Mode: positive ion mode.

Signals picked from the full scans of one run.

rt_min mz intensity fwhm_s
125.16 493.7 3.1e5 21
125.16 559.6 2.7e5 29
125.16 384.3 2.1e5 42
125.16 696.3 1.9e5 37
125.19 506.0 3.2e5 15
125.19 515.4 2.9e5 52
125.19 642.4 2.7e5 51
125.19 516.5 2.7e5 10
125.19 659.3 2.7e5 23
125.19 823.4 2.4e5 14
125.19 473.4 2.4e5 46
125.19 662.5 2.2e5 24
125.19 508.2 2.2e5 26
125.19 676.8 2.2e5 17
125.19 678.5 2.1e5 18
125.19 523.8 2.1e5 18
125.19 589.6 2.1e5 26
125.19 519.6 2.0e5 36
125.19 509.3 2.0e5 21
125.19 522.6 2.0e5 16
125.19 442.3 1.9e5 70
125.19 603.8 1.9e5 36
125.23 796.7 4.2e5 15
125.23 615.3 4.0e5 18
125.23 354.4 3.0e5 52
125.23 647.5 2.9e5 55
125.23 624.0 2.7e5 12
125.23 372.3 2.7e5 35
125.23 691.6 2.5e5 20
125.23 636.6 2.5e5 26
125.23 409.9 2.3e5 17
125.23 454.2 2.3e5 14
125.23 351.3 2.2e5 56
125.23 517.5 2.2e5 46
125.23 421.7 2.1e5 29
125.23 544.4 2.0e5 29
125.23 884.4 1.9e5 29
125.23 840.8 1.9e5 15
125.27 411.3 2.3e5 17
125.27 466.1 2.1e5 34
125.27 378.2 1.9e5 49
125.31 650.8 3.0e5 46
125.31 586.6 2.9e5 15
125.31 402.4 2.9e5 34
125.31 561.7 2.8e5 20
125.31 952.0 2.7e5 10
125.31 478.7 2.6e5 17
125.31 410.4 2.4e5 26
125.31 663.9 2.4e5 43
125.31 432.6 2.2e5 34
125.31 933.9 2.2e5 18
125.31 619.4 2.1e5 38
125.31 401.5 2.1e5 32
125.31 733.0 1.9e5 28
125.36 357.3 3.1e5 76
125.36 549.7 2.7e5 56
125.36 649.9 2.5e5 12
125.36 697.4 2.2e5 52
125.36 605.5 2.1e5 44
125.36 674.8 1.9e5 39
125.40 510.4 3.7e5 15
125.40 707.0 3.4e5 23
125.40 701.1 2.8e5 18
125.40 672.9 2.7e5 34
125.40 381.2 2.7e5 63
125.40 643.4 2.5e5 61
125.40 575.2 2.3e5 46
125.40 496.2 2.3e5 37
125.40 570.6 2.1e5 40
125.40 499.5 2.1e5 28
125.40 806.3 2.1e5 22
125.40 690.7 2.1e5 31
125.40 543.4 2.0e5 70
125.40 588.3 1.9e5 28
125.45 379.2 4.1e5 10
125.45 879.6 3.9e5 15
125.45 559.2 3.6e5 25
125.45 404.1 3.4e5 71
125.45 947.5 3.1e5 15
125.45 833.1 2.7e5 27
125.45 801.8 2.7e5 22
125.45 438.5 2.4e5 40
125.45 500.4 2.4e5 30
125.45 896.6 2.1e5 13
125.49 1171.1 3.4e5 39
125.49 599.0 3.0e5 23
125.49 984.7 2.6e5 16
125.49 1142.2 2.6e5 30
125.49 1199.9 2.6e5 10
125.49 1104.5 2.5e5 23
125.49 676.0 2.5e5 26
125.49 583.7 2.4e5 23
125.49 974.9 2.2e5 23
125.49 1168.7 2.1e5 20
125.53 618.6 4.1e5 23
125.53 1273.3 3.9e5 26
125.53 764.3 3.7e5 18
125.53 743.8 3.6e5 39
125.53 762.3 2.9e5 23
125.53 791.6 2.9e5 18
